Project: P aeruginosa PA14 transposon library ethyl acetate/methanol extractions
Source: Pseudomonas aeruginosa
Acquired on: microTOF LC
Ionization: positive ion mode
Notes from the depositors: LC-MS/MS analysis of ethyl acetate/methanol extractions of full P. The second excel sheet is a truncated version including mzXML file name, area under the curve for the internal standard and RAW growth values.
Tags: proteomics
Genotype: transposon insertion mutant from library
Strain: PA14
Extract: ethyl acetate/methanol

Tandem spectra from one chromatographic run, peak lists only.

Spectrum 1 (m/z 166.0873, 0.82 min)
> 77.036:2173
> 84.078:680
> 84.957:759
> 91.054:1361
> 95.057:733
> 96.054:890
> 103.054:9999
> 104.054:1283
> 105.038:550
> 120.086:3325
> 121.083:654
> 122.109:785
> 129.109:524
> 166.089:707

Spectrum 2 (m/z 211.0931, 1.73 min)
> 83.065:1029
> 103.049:596
> 110.070:1047
> 121.039:433
> 122.088:668
> 125.985:542
> 128.061:433
> 136.081:577
> 146.058:740
> 156.076:938
> 167.061:1137
> 168.068:9999
> 169.069:596
> 172.091:632
> 181.080:559
> 182.083:1137
> 183.091:4116
> 184.095:487
> 196.067:2744
> 197.065:831
> 202.020:487
> 205.112:487

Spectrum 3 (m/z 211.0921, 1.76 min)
> 70.066:1290
> 72.048:655
> 84.963:803
> 86.095:782
> 102.971:613
> 103.062:634
> 107.046:782
> 110.071:1480
> 128.047:698
> 129.034:740
> 135.109:782
> 141.055:761
> 154.078:761
> 156.081:613
> 168.068:9999
> 169.071:2157
> 181.075:1417
> 182.083:1015
> 183.091:3888
> 184.094:1142
> 196.062:6492
> 197.067:1924

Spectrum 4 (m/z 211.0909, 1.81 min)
> 83.059:652
> 84.043:525
> 86.095:543
> 93.045:1087
> 110.071:1123
> 131.064:489
> 140.043:525
> 152.002:670
> 154.075:489
> 168.067:9999
> 168.138:561
> 169.068:1340
> 170.060:580
> 180.151:471
> 181.016:580
> 181.093:471
> 183.093:4909
> 184.090:1014
> 186.094:507
> 196.068:2663
> 197.063:580
> 204.045:580

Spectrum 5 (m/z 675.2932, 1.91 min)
> 157.100:898
> 183.029:814
> 185.091:1775
> 197.125:1232
> 215.143:835
> 217.088:856
> 223.099:773
> 228.141:814
> 235.094:3069
> 241.139:918
> 242.081:814
> 244.133:1754
> 245.078:3779
> 287.684:793
> 297.122:835
> 314.142:751
> 322.117:2776
> 332.146:9999
> 333.143:1378
> 389.141:773
> 417.192:1503
> 435.207:1608

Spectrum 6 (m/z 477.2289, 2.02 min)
> 151.064:2136
> 154.044:954
> 168.065:2186
> 172.074:929
> 183.148:1482
> 185.165:879
> 203.100:879
> 214.053:2236
> 221.104:1356
> 229.157:9999
> 237.124:1557
> 243.133:904
> 244.106:1507
> 245.085:904
> 249.090:2261
> 279.259:1030
> 281.082:1356
> 282.082:929
> 298.068:929
> 378.127:7387
> 379.134:954
> 394.098:1457

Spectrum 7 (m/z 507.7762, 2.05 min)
> 110.075:4106
> 155.096:2066
> 191.085:3213
> 199.147:1676
> 208.110:2038
> 209.093:1648
> 213.125:3239
> 217.117:9999
> 218.123:2066
> 237.114:1732
> 246.114:2066
> 266.132:3825
> 267.124:2346
> 300.152:1871
> 314.169:5141
> 328.182:2541
> 345.171:2066
> 346.163:4106
> 363.179:3325
> 474.213:2095
> 475.205:1732
> 491.246:2235

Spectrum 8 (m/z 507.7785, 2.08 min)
> 70.066:1116
> 110.072:2412
> 181.097:1433
> 191.084:2790
> 195.114:1133
> 217.119:9999
> 218.125:1305
> 235.122:1673
> 237.117:1725
> 246.126:1442
> 266.127:2815
> 272.141:1167
> 300.143:1991
> 314.171:7216
> 328.180:2206
> 345.166:2455
> 346.153:3254
> 363.179:3913
> 364.175:1124
> 474.212:3589
> 475.212:1150
> 491.239:1656

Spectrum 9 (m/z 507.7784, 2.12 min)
> 70.066:1784
> 110.072:2837
> 155.093:1658
> 191.079:1878
> 195.112:1226
> 208.112:1095
> 213.122:984
> 217.117:9999
> 237.118:1548
> 246.121:1089
> 266.124:4135
> 296.163:1037
> 300.143:1263
> 314.170:5429
> 315.166:1352
> 345.163:2342
> 346.156:1684
> 363.175:4668
> 446.217:1047
> 473.226:1142
> 474.209:2878
> 491.233:1557

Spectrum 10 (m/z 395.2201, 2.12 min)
> 70.066:1771
> 110.073:5205
> 136.076:1090
> 155.092:3679
> 168.095:1362
> 176.085:1307
> 180.091:981
> 199.109:1117
> 211.134:1280
> 217.118:3596
> 221.103:2098
> 225.141:1008
> 226.195:1117
> 238.120:1090
> 245.131:1008
> 249.101:4741
> 266.123:9999
> 267.133:1008
> 300.163:1035
> 345.162:1199
> 363.169:1144
> 364.180:1008

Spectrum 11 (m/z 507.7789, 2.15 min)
> 70.066:1666
> 110.073:2993
> 155.094:1451
> 171.146:1268
> 191.081:2123
> 208.109:1644
> 209.091:1123
> 213.123:4697
> 217.117:9999
> 218.121:1649
> 235.118:1902
> 237.117:1601
> 266.125:3960
> 314.172:5732
> 315.173:1376
> 328.182:1720
> 337.193:1461
> 345.164:3298
> 346.152:3271
> 363.177:4004
> 473.228:1193
> 474.207:4143

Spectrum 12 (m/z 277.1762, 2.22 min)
> 70.067:9999
> 84.047:4414
> 86.097:1421
> 98.063:1521
> 130.049:2568
> 137.069:1770
> 142.109:997
> 147.077:1820
> 151.118:1870
> 152.076:1496
> 169.134:5659
> 171.138:997
> 183.151:8354
> 184.162:1022
> 194.124:1521
> 197.124:1097
> 201.124:1047
> 211.146:6083
> 212.141:1546
> 227.107:5288
> 244.132:3567
> 264.206:1372

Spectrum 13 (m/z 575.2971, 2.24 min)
> 120.083:4174
> 175.088:1143
> 183.146:1289
> 211.148:1161
> 216.101:1343
> 217.130:8622
> 218.133:1398
> 226.118:5551
> 230.106:1343
> 234.102:2413
> 244.130:2558
> 245.128:5917
> 246.125:1506
> 251.151:1343
> 313.164:1016
> 323.170:1543
> 331.162:6967
> 333.168:1379
> 410.203:1451
> 428.213:9999
> 429.220:2959
> 447.251:1760

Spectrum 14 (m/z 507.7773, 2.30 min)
> 110.072:2541
> 155.091:2209
> 181.100:2375
> 191.083:1520
> 213.125:2707
> 215.142:1380
> 217.118:9999
> 223.118:2597
> 235.105:1409
> 246.124:2458
> 266.131:4365
> 310.150:1603
> 312.191:2983
> 314.168:4392
> 337.688:1409
> 345.173:1878
> 347.162:1546
> 363.180:3176
> 364.173:1933
> 473.222:2680
> 474.215:3010
> 491.239:2486

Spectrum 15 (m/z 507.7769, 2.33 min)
> 110.070:1548
> 163.089:1339
> 181.096:1571
> 183.154:1247
> 191.077:1662
> 195.120:1201
> 209.089:2240
> 213.122:1432
> 217.118:9999
> 218.118:1686
> 235.114:1916
> 237.115:2702
> 266.130:3650
> 300.139:1316
> 314.173:6166
> 319.674:1501
> 328.187:2702
> 345.166:3486
> 346.148:2749
> 363.177:4687
> 473.236:2885
> 492.239:1755

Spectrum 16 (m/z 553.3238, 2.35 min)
> 120.082:1300
> 136.075:3503
> 147.078:1739
> 183.146:2995
> 184.114:1256
> 197.129:1894
> 200.141:1278
> 211.140:4316
> 212.107:2357
> 213.114:1717
> 227.108:1211
> 229.153:9999
> 230.113:9823
> 244.129:9491
> 245.115:9516
> 246.128:2048
> 263.140:1300
> 309.136:1806
> 325.184:2070
> 326.202:5746
> 368.658:1256
> 440.253:1344

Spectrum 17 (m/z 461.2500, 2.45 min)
> 70.070:759
> 101.072:619
> 104.054:830
> 157.096:7621
> 169.134:2279
> 195.109:1167
> 197.134:787
> 205.103:2617
> 206.112:577
> 213.122:577
> 215.136:886
> 229.153:9999
> 230.155:1238
> 263.141:8285
> 264.146:2109
> 265.148:591
> 337.149:633
> 348.181:914
> 360.195:4753
> 361.197:745
> 366.409:577
> 432.682:591

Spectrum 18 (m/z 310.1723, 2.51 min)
> 63.008:991
> 70.069:3994
> 95.070:898
> 104.052:2291
> 116.072:867
> 120.082:1858
> 129.101:1826
> 130.092:1795
> 131.087:991
> 139.124:867
> 147.111:4675
> 154.107:1053
> 175.071:1146
> 182.090:991
> 195.113:1022
> 217.130:6933
> 226.156:1826
> 234.114:1022
> 244.167:9999
> 245.162:1858
> 282.144:867
> 300.167:2074

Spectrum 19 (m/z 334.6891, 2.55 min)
> 70.068:4140
> 86.097:2333
> 96.086:1020
> 135.087:1020
> 139.087:1341
> 141.098:1808
> 156.102:2827
> 157.105:1661
> 167.081:4751
> 183.142:2507
> 184.103:3381
> 185.110:2099
> 195.073:1982
> 201.124:9999
> 208.068:1020
> 212.108:2012
> 213.106:1312
> 229.146:2683
> 244.955:1020
> 263.136:1108
> 291.132:2362
> 309.151:3293

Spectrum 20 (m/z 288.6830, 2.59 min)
> 68.053:752
> 70.067:2500
> 83.062:1068
> 95.062:1432
> 110.072:9828
> 116.070:2766
> 138.066:1311
> 142.064:1554
> 144.077:728
> 158.068:1165
> 161.103:1795
> 167.123:777
> 176.110:704
> 178.133:6772
> 179.136:1213
> 183.149:850
> 193.131:777
> 206.125:1966
> 223.157:9999
> 224.163:1092
> 251.151:2766
> 263.097:801

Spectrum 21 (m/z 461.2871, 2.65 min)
> 70.066:1821
> 72.086:835
> 116.079:597
> 126.054:791
> 166.087:522
> 167.085:507
> 169.133:4372
> 170.140:821
> 195.108:1000
> 197.129:1642
> 229.157:791
> 238.769:552
> 245.074:522
> 250.099:507
> 251.135:881
> 263.140:9999
> 264.140:2551
> 308.032:537
> 360.189:6479
> 361.199:1059
> 364.222:1224
> 365.214:1373

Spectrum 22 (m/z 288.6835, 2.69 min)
> 70.067:1356
> 86.099:391
> 95.061:359
> 110.074:9999
> 111.076:587
> 116.072:2106
> 117.070:241
> 123.060:515
> 128.061:287
> 155.093:254
> 178.134:4399
> 179.134:919
> 184.073:359
> 193.133:313
> 194.115:332
> 206.128:352
> 223.154:6181
> 224.162:965
> 233.140:261
> 234.121:384
> 251.146:1167
> 263.142:313

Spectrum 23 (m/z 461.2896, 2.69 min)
> 126.060:922
> 130.067:1066
> 166.082:922
> 169.133:3025
> 170.139:1815
> 175.114:922
> 187.083:1614
> 197.130:1355
> 224.138:922
> 226.108:893
> 227.106:922
> 243.193:864
> 244.127:864
> 245.125:864
> 263.141:9999
> 264.136:893
> 357.183:1268
> 360.194:4265
> 361.196:3025
> 364.226:1470
> 401.676:980
> 415.188:1009

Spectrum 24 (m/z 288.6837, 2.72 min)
> 70.068:1249
> 83.062:401
> 86.097:375
> 93.045:704
> 95.062:572
> 110.074:9999
> 111.078:395
> 116.072:2668
> 121.081:270
> 123.063:302
> 138.064:289
> 149.113:362
> 178.134:6962
> 179.139:782
> 181.105:388
> 206.129:1210
> 223.156:5790
> 224.158:1078
> 234.128:302
> 251.154:2873
> 252.155:381
> 280.102:243

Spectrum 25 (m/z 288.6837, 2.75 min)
> 70.067:1208
> 81.044:315
> 93.047:315
> 95.059:279
> 109.994:284
> 110.073:9999
> 111.077:929
> 116.073:1694
> 117.077:248
> 138.070:238
> 155.106:253
> 161.109:207
> 178.133:5253
> 179.139:506
> 206.130:842
> 223.156:6816
> 224.160:1183
> 233.140:289
> 234.129:346
> 251.151:2433
> 252.146:294
> 268.166:232

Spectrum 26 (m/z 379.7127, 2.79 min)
> 70.068:1839
> 72.081:1872
> 84.053:1438
> 100.075:1237
> 103.055:1204
> 120.084:1972
> 141.096:1037
> 143.119:3410
> 165.097:1237
> 169.131:1639
> 171.109:1204
> 183.112:5385
> 199.110:1872
> 217.137:9999
> 218.140:1505
> 227.106:1338
> 229.125:1705
> 233.110:1103
> 245.129:6586
> 264.110:1237
> 269.197:1171
> 326.168:1070

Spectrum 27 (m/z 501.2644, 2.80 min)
> 70.069:967
> 120.082:891
> 136.075:1677
> 155.082:4970
> 183.148:2688
> 184.076:1556
> 204.136:951
> 211.141:1481
> 213.089:2341
> 214.095:801
> 217.135:2417
> 229.102:3322
> 230.115:9999
> 231.124:861
> 233.123:3095
> 240.171:2402
> 245.125:1481
> 252.135:1706
> 261.126:1782
> 301.191:1360
> 302.142:861
> 337.223:3806

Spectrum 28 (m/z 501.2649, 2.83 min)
> 70.065:774
> 127.091:682
> 133.063:674
> 136.077:1115
> 155.081:2802
> 156.081:990
> 183.149:3210
> 204.137:990
> 213.087:2071
> 217.136:1198
> 230.113:9999
> 231.118:932
> 233.126:1539
> 240.171:1614
> 245.132:1206
> 252.130:1572
> 261.123:2213
> 262.126:740
> 301.202:998
> 318.143:624
> 337.227:2695
> 387.202:757

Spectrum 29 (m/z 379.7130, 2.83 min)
> 72.086:878
> 102.055:1756
> 118.083:923
> 120.078:810
> 143.118:1261
> 169.100:2071
> 171.110:1126
> 197.125:721
> 199.108:2207
> 217.133:9999
> 218.135:1149
> 224.090:721
> 227.101:1644
> 233.100:721
> 240.190:721
> 245.120:1239
> 246.141:698
> 267.165:698
> 268.163:1194
> 288.181:856
> 336.155:788
> 356.172:721

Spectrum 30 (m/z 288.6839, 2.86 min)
> 70.068:334
> 83.061:491
> 86.097:667
> 93.042:286
> 95.061:276
> 110.074:9999
> 111.075:648
> 116.074:1639
> 121.041:219
> 138.068:405
> 155.111:238
> 178.135:4636
> 179.139:438
> 193.130:210
> 205.145:214
> 206.129:338
> 207.131:214
> 223.154:4050
> 224.159:553
> 251.150:2639
> 270.175:343

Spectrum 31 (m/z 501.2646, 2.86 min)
> 120.082:1343
> 136.074:825
> 155.082:1586
> 183.149:3091
> 184.160:1181
> 213.086:4660
> 217.135:1731
> 230.112:9999
> 231.110:1472
> 233.127:1666
> 240.169:728
> 245.126:1052
> 252.132:2671
> 261.124:1440
> 269.155:825
> 285.203:857
> 301.185:1246
> 319.150:745
> 337.222:2136
> 365.220:1666
> 390.185:954
> 476.261:857

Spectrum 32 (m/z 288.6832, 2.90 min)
> 70.067:937
> 83.064:550
> 86.098:348
> 93.046:333
> 95.061:798
> 110.073:9999
> 111.072:446
> 116.070:663
> 178.134:2712
> 179.136:330
> 181.108:237
> 207.134:341
> 223.155:2602
> 224.159:354
> 251.151:756

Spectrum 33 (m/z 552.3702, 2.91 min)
> 70.066:1285
> 86.098:737
> 120.082:1115
> 162.154:699
> 183.150:2136
> 184.151:643
> 211.144:5312
> 217.132:1001
> 227.097:737
> 229.156:9999
> 231.159:643
> 242.120:643
> 252.130:1417
> 255.114:699
> 306.214:1550
> 324.232:1285
> 337.217:1568
> 351.185:718
> 367.154:680
> 378.675:699
> 405.710:662
> 439.203:1871

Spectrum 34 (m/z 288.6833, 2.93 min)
> 70.066:2018
> 83.061:348
> 86.098:368
> 93.042:358
> 95.062:1442
> 107.060:348
> 110.074:9999
> 111.068:656
> 116.071:1064
> 119.065:348
> 123.062:298
> 155.090:934
> 159.068:705
> 160.067:308
> 164.083:368
> 178.136:3806
> 179.137:1004
> 193.133:318
> 218.119:338
> 223.155:4672
> 224.162:457
> 251.152:2267

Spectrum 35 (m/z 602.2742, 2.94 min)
> 70.073:833
> 120.085:743
> 136.074:698
> 164.075:676
> 167.080:1442
> 217.135:9999
> 218.133:1802
> 245.128:3693
> 246.139:878
> 261.115:743
> 263.130:1487
> 288.939:923
> 340.135:3086
> 341.124:788
> 360.201:766
> 361.145:788
> 382.168:923
> 442.227:788
> 446.971:676
> 458.185:810
> 569.555:833
> 574.341:743

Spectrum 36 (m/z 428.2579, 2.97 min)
> 70.067:833
> 72.082:868
> 120.082:1701
> 169.136:2323
> 171.112:2712
> 197.127:8100
> 199.109:5673
> 200.115:1915
> 253.151:833
> 254.163:922
> 263.141:4006
> 264.142:1011
> 279.176:922
> 280.172:2057
> 296.196:5761
> 298.177:9999
> 299.180:2446
> 369.250:1507
> 395.256:1135
> 397.247:4929
> 398.253:1170
> 399.252:904

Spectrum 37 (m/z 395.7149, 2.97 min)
> 70.068:1661
> 116.072:772
> 119.053:755
> 120.085:1359
> 127.093:856
> 129.095:587
> 130.074:806
> 136.075:9999
> 148.076:738
> 154.107:604
> 155.077:2416
> 172.107:621
> 217.132:4011
> 229.153:1141
> 233.129:1811
> 245.128:1728
> 258.126:638
> 261.123:2333
> 286.172:1057
> 290.158:772
> 302.142:806
> 318.148:839

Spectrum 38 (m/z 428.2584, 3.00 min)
> 70.068:3281
> 72.081:1825
> 169.134:7416
> 171.116:9960
> 197.129:9301
> 199.111:6484
> 209.099:2058
> 255.114:1048
> 263.139:8774
> 264.145:2213
> 280.166:3300
> 296.196:4970
> 298.175:9999
> 299.177:1554
> 300.191:990
> 325.219:990
> 360.193:990
> 369.256:2136
> 379.240:1437
> 380.240:1728
> 396.265:1029
> 397.251:2097

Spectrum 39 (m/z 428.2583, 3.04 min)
> 70.067:2580
> 159.097:968
> 169.134:7343
> 171.114:5532
> 185.130:992
> 197.126:3449
> 199.109:7343
> 234.163:1514
> 236.148:943
> 263.141:7319
> 280.172:1415
> 296.196:2481
> 298.176:9999
> 299.173:2605
> 300.196:1191
> 329.099:1017
> 360.194:1042
> 369.255:1415
> 379.230:1067
> 395.267:1241
> 397.241:3574
> 398.240:2109

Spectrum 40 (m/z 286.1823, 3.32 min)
> 115.024:751
> 116.994:729
> 158.059:1094
> 159.069:2510
> 161.068:558
> 168.079:644
> 172.077:1738
> 173.079:1030
> 183.063:1052
> 184.074:2168
> 185.079:2081
> 196.076:729
> 197.086:708
> 203.191:622
> 215.127:622
> 240.052:880
> 242.150:622
> 268.135:644
> 269.177:644
> 270.178:1395
> 284.165:4528
> 286.180:9999

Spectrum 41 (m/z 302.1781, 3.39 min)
> 100.017:731
> 158.057:584
> 158.980:626
> 159.068:2380
> 160.070:1232
> 162.064:731
> 166.098:939
> 172.075:960
> 175.062:522
> 176.076:522
> 185.082:543
> 186.092:1670
> 198.087:1649
> 200.050:522
> 202.038:835
> 283.193:564
> 284.196:522
> 285.170:501
> 286.181:1608
> 287.186:501
> 300.150:710
> 302.174:9999

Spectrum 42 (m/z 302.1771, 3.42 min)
> 134.074:1184
> 144.084:1382
> 156.076:954
> 158.052:822
> 159.070:6347
> 160.067:789
> 163.056:1086
> 172.077:2203
> 173.078:1415
> 210.089:1086
> 212.108:724
> 241.129:888
> 266.946:888
> 268.187:789
> 273.094:888
> 274.170:658
> 275.142:658
> 284.148:1184
> 285.165:987
> 286.086:822
> 286.178:789
> 302.173:9999

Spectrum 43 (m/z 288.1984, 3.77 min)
> 123.069:790
> 157.097:1008
> 158.049:790
> 159.070:7167
> 160.076:2751
> 171.053:1172
> 172.074:1935
> 174.051:817
> 175.068:1199
> 176.072:1090
> 184.075:3896
> 185.081:1553
> 193.036:763
> 194.909:817
> 197.140:981
> 198.087:2479
> 200.095:1798
> 244.168:845
> 270.187:9999
> 271.195:2262
> 286.182:4060
> 288.199:3379

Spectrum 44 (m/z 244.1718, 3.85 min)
> 98.057:409
> 121.069:435
> 144.046:294
> 145.047:345
> 159.069:5039
> 160.072:870
> 161.076:345
> 168.077:409
> 172.075:1637
> 173.081:921
> 174.052:269
> 175.062:409
> 180.965:460
> 184.074:677
> 185.084:499
> 186.056:332
> 187.104:332
> 188.073:294
> 198.089:422
> 226.079:294
> 242.154:908
> 244.169:9999

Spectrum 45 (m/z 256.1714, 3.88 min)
> 128.986:1383
> 144.046:1244
> 145.050:2903
> 149.046:1474
> 154.060:1981
> 155.003:1428
> 156.076:1383
> 158.058:3733
> 159.071:9999
> 168.084:1659
> 171.055:1337
> 172.074:4516
> 176.074:2074
> 183.064:2304
> 184.079:5805
> 185.083:2949
> 186.065:1843
> 188.082:1337
> 198.090:6035
> 200.068:1521
> 212.105:1244
> 240.131:1428

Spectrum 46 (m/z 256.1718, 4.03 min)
> 116.031:2344
> 120.047:1999
> 130.067:2965
> 132.074:1793
> 138.036:1793
> 158.049:2689
> 159.073:6204
> 160.069:3998
> 162.057:1448
> 172.075:9999
> 173.081:4275
> 175.063:1862
> 176.076:1862
> 184.074:7515
> 185.078:1793
> 186.069:1793
> 188.064:2069
> 192.071:1448
> 195.108:2206
> 198.089:2206
> 213.094:1656
> 216.954:1793

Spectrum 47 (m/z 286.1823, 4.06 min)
> 120.054:1037
> 146.064:883
> 158.060:1368
> 159.070:4458
> 160.073:1302
> 162.054:1876
> 168.082:1390
> 172.077:2362
> 174.053:1037
> 175.055:949
> 183.069:1148
> 184.075:8232
> 185.082:2428
> 186.078:1236
> 187.087:817
> 189.071:1214
> 197.080:1016
> 198.092:6513
> 199.090:971
> 200.091:1170
> 284.214:3244
> 286.179:9999

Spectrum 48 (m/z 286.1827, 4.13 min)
> 146.057:734
> 158.060:1305
> 159.066:1701
> 160.078:757
> 167.019:618
> 172.075:2016
> 175.064:3217
> 176.066:804
> 183.065:1842
> 184.075:4113
> 185.082:1561
> 186.092:1748
> 188.068:1212
> 196.076:688
> 198.091:7284
> 199.095:1899
> 210.090:652
> 212.109:629
> 226.118:699
> 240.133:804
> 284.200:3159
> 286.180:9999

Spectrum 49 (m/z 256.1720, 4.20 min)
> 120.044:648
> 128.047:231
> 133.072:220
> 145.050:381
> 158.062:439
> 159.067:9999
> 160.075:763
> 168.081:347
> 172.077:5214
> 173.078:1642
> 175.063:1399
> 184.077:3178
> 185.084:2069
> 186.089:520
> 187.051:289
> 188.073:867
> 194.170:231
> 198.089:301
> 200.082:266
> 212.118:220
> 252.940:358
> 256.172:3203

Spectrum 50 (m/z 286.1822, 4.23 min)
> 146.062:856
> 156.078:781
> 158.063:1014
> 159.068:5693
> 160.074:1172
> 162.055:1338
> 172.075:2859
> 173.082:790
> 174.053:1546
> 175.062:1006
> 183.066:1629
> 184.076:6816
> 185.082:1355
> 186.079:997
> 198.091:5571
> 199.092:1097
> 200.076:798
> 202.082:848
> 212.109:1388
> 240.139:657
> 284.203:2261
> 286.180:9999

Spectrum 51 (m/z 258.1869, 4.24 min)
> 92.056:150
> 130.067:290
> 145.050:251
> 146.058:130
> 147.069:521
> 158.053:154
> 159.068:5600
> 160.068:488
> 162.053:193
> 172.079:2168
> 173.078:483
> 174.055:294
> 175.063:3191
> 176.068:198
> 184.078:1168
> 185.084:584
> 186.075:275
> 188.070:835
> 189.071:265
> 214.116:130
> 256.169:927
> 258.185:9999

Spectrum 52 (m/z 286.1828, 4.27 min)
> 130.070:1136
> 156.079:1084
> 158.062:1389
> 159.068:7309
> 160.077:909
> 162.057:1545
> 171.067:857
> 172.077:2292
> 173.080:779
> 175.062:851
> 183.067:2279
> 184.076:6342
> 185.085:2046
> 186.067:1649
> 188.071:799
> 196.076:1254
> 198.092:6786
> 199.098:1344
> 212.105:896
> 226.119:915
> 284.203:1864
> 286.182:9999

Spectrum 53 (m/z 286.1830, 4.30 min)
> 158.060:1805
> 159.068:9862
> 160.073:1733
> 162.056:2695
> 172.076:2479
> 173.082:896
> 174.059:922
> 175.064:1478
> 176.073:889
> 183.069:1909
> 184.075:7939
> 185.082:2217
> 186.087:1687
> 188.071:1511
> 198.092:8778
> 199.095:2073
> 200.076:968
> 212.106:1883
> 226.123:981
> 240.139:1223
> 284.201:2910
> 286.179:9999

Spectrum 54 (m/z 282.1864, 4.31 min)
> 134.066:1655
> 146.065:1999
> 155.988:1586
> 159.071:9999
> 160.075:2137
> 162.058:1655
> 168.080:1861
> 172.081:5312
> 175.063:2207
> 183.063:2966
> 184.076:6415
> 185.079:9794
> 186.051:1586
> 196.076:5312
> 197.077:2137
> 198.092:3242
> 199.096:1586
> 210.090:7104
> 212.102:2619
> 213.103:1861
> 230.123:1586
> 242.160:3310

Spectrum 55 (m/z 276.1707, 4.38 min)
> 146.061:445
> 147.069:377
> 159.068:497
> 172.074:373
> 173.080:373
> 175.063:3127
> 176.064:305
> 186.089:291
> 188.071:1836
> 189.075:333
> 273.203:231
> 274.180:9999

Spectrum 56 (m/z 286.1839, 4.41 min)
> 146.056:866
> 156.084:765
> 158.061:1492
> 159.068:7074
> 160.072:782
> 162.055:2306
> 172.075:3610
> 173.082:689
> 175.062:1443
> 176.070:667
> 183.069:2185
> 184.076:5092
> 185.082:1398
> 186.084:1482
> 196.078:627
> 198.092:6108
> 199.094:1553
> 212.108:1460
> 226.124:753
> 240.139:953
> 284.198:1942
> 286.181:9999

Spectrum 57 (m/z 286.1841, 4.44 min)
> 146.063:715
> 158.059:1622
> 159.069:6225
> 160.073:894
> 162.056:2391
> 171.067:579
> 172.075:3056
> 173.081:1056
> 174.056:923
> 175.063:1589
> 183.069:2298
> 184.076:7118
> 185.083:2044
> 186.077:1348
> 188.073:883
> 198.092:7817
> 199.098:1540
> 212.107:1166
> 226.123:631
> 240.140:1468
> 284.200:2820
> 286.182:9999

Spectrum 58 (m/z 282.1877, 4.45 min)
> 129.059:557
> 130.064:1401
> 132.088:633
> 145.051:633
> 158.057:576
> 159.070:6005
> 160.081:1036
> 172.076:8446
> 173.079:979
> 174.086:652
> 183.071:1670
> 184.076:9999
> 185.085:4895
> 186.087:1267
> 188.073:710
> 196.076:652
> 198.092:3742
> 199.102:1247
> 200.108:883
> 202.084:633
> 212.112:729
> 213.094:633

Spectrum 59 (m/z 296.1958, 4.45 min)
> 132.088:1594
> 158.057:1293
> 159.070:6596
> 160.078:905
> 172.076:9999
> 173.087:2457
> 174.095:1207
> 177.042:1034
> 183.081:1207
> 184.074:3276
> 185.087:1034
> 186.085:1120
> 196.072:1897
> 200.113:991
> 210.090:3923
> 211.097:2370
> 226.128:1466
> 238.110:1120
> 242.120:1034
> 260.158:1078
> 270.227:1034
> 296.199:5043

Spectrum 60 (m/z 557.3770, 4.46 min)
> 145.050:744
> 159.068:604
> 160.075:558
> 172.074:790
> 174.061:837
> 184.074:535
> 263.134:698
> 270.190:6093
> 271.192:2116
> 272.202:2023
> 273.198:2279
> 282.190:535
> 284.199:3115
> 285.200:1186
> 286.179:9999
> 287.186:2047
> 288.194:2093
> 355.186:790
> 360.204:907
> 454.211:558
> 455.189:674
> 529.385:884

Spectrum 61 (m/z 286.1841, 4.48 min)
> 156.078:627
> 158.060:1743
> 159.068:5947
> 160.075:1191
> 162.054:1555
> 172.075:3610
> 173.080:562
> 174.056:496
> 175.062:1461
> 176.070:796
> 183.068:1354
> 184.075:6118
> 185.080:1474
> 186.082:762
> 188.070:618
> 198.091:6537
> 199.096:1160
> 212.106:829
> 226.123:468
> 240.137:834
> 284.202:2671
> 286.182:9999

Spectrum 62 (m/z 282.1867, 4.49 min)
> 99.057:619
> 130.053:854
> 146.061:684
> 158.057:1452
> 159.068:9999
> 160.077:2435
> 168.080:1132
> 172.076:8676
> 173.083:1517
> 182.099:619
> 184.073:8310
> 185.084:2629
> 186.094:1752
> 188.079:662
> 196.074:726
> 198.090:3654
> 199.100:790
> 200.107:1153
> 210.090:940
> 212.108:1623
> 222.900:983
> 282.183:2136

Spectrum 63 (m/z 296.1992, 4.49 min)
> 141.109:1535
> 155.066:1452
> 158.060:1037
> 159.067:9999
> 160.068:1577
> 172.077:7675
> 173.077:2241
> 177.051:1079
> 183.065:2780
> 184.074:6762
> 186.094:1286
> 195.167:1203
> 196.076:1577
> 197.088:2199
> 198.088:1660
> 200.095:954
> 210.094:1286
> 213.112:996
> 226.142:996
> 242.120:996
> 280.198:1203
> 296.199:3652
